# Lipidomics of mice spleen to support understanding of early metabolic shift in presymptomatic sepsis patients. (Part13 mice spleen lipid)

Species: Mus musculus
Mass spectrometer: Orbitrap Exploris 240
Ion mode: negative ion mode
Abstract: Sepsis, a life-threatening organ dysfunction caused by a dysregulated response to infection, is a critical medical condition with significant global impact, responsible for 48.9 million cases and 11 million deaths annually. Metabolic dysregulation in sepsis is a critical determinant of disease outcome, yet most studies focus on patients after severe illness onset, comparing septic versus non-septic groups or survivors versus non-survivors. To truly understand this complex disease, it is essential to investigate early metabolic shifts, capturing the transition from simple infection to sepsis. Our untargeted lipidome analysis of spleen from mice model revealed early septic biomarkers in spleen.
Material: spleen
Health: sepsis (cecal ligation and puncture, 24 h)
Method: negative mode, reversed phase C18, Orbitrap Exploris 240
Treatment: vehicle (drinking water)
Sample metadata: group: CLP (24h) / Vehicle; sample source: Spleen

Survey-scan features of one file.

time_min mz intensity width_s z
6.22 979.076 4.6e5 10 1
6.22 1060.132 1.3e5 3 -
6.23 823.549 6.0e5 7 -
6.23 981.077 5.2e5 12 -
6.23 992.049 4.6e5 14 1
6.23 954.077 2.3e5 12 -
6.23 983.078 1.9e5 12 -
6.23 1015.057 1.1e5 4 -
6.26 778.045 1.1e5 5 -
6.27 769.148 2.3e5 7 1
6.27 788.073 1.6e5 7 -
6.27 844.013 1.1e5 6 -
6.28 771.146 4.5e5 7 1
6.28 806.041 2.7e5 7 1
6.28 780.041 1.5e5 5 -
6.28 321.904 1.4e5 19 -
6.28 524.081 1.2e5 5 -
6.28 736.172 1.1e5 5 -
6.29 611.133 8.0e5 6 1
6.29 835.046 1.4e5 5 -
6.29 754.178 1.3e5 6 -
6.29 766.096 1.2e5 5 -
6.29 771.185 1.1e5 5 3
6.31 831.043 3.9e5 6 1
6.31 756.175 3.8e5 7 1
6.31 742.155 3.4e5 6 1
6.31 868.048 2.8e5 7 1
6.31 1368.352 2.7e5 5 1
6.31 808.513 2.0e5 9 -
6.31 813.192 1.8e5 6 1
6.31 849.122 1.5e5 5 1
6.31 769.190 1.4e5 6 -
6.32 755.174 4.8e5 6 -
6.32 816.070 3.3e5 7 1
6.32 639.127 2.0e5 5 1
6.32 1367.351 1.8e5 7 -
6.32 768.189 1.8e5 7 -
6.32 855.054 1.7e5 7 1
6.32 753.541 1.4e5 8 -
6.32 879.076 1.3e5 7 -
6.32 878.077 1.3e5 7 -
6.32 227.495 9.9e4 9 -
6.33 871.533 5.1e5 7 1
6.33 725.144 3.6e5 6 -
6.33 773.068 2.5e5 7 1
6.33 832.118 2.0e5 7 1
6.33 841.071 1.9e5 6 -
6.33 962.535 1.3e5 7 -
6.33 773.202 1.3e5 5 -
6.33 854.052 1.3e5 7 -
6.33 599.117 1.3e5 5 -
6.34 963.079 4.7e5 5 1
6.34 231.932 3.4e5 4 -
6.34 894.547 3.3e5 7 -
6.34 842.147 2.7e5 3 1
6.34 843.541 2.1e5 6 -
6.34 846.011 1.9e5 7 -
6.34 1030.048 1.8e5 7 1
6.34 207.976 1.8e5 3 -
6.34 842.071 1.6e5 5 1
6.34 937.124 1.5e5 5 -
6.34 826.099 1.5e5 6 -
6.34 313.968 1.3e5 3 -
6.34 1039.080 1.1e5 3 -
6.35 952.051 7.2e5 6 1
6.35 944.020 3.2e5 7 1
6.35 299.002 2.7e5 12 -
6.35 812.545 2.1e5 7 -
6.35 885.550 1.2e5 5 2
6.35 1024.505 1.0e5 7 1
6.36 727.107 5.1e5 7 1
6.36 893.155 4.0e5 7 1
6.36 493.242 2.8e5 18 -
6.36 942.022 2.7e5 5 1
6.36 855.131 2.0e5 7 1
6.36 956.517 2.0e5 8 -
6.36 896.155 1.8e5 7 -
6.36 816.531 1.7e5 6 -
6.37 933.125 5.7e5 7 1
6.37 880.154 1.9e5 6 1
6.37 895.551 1.9e5 7 -
6.37 931.147 1.8e5 5 1
6.37 853.134 1.7e5 7 1
6.37 1010.127 1.5e5 5 1
6.37 1007.149 1.2e5 7 1
6.38 784.513 2.5e5 9 1
6.38 1028.049 1.1e5 6 -
6.39 341.049 2.5e5 20 -
6.39 263.889 1.3e5 12 -
6.39 204.974 1.2e5 15 -
6.39 346.018 1.1e5 12 -
6.40 261.892 1.9e5 15 -
6.40 229.874 1.5e5 9 -
6.41 219.845 6.8e5 11 -
6.41 207.837 4.3e5 11 -
6.41 205.840 3.8e5 14 -
6.41 229.921 2.2e5 12 -
6.41 209.834 1.5e5 9 -
6.41 712.492 1.1e5 7 1
6.42 255.822 2.0e5 12 -
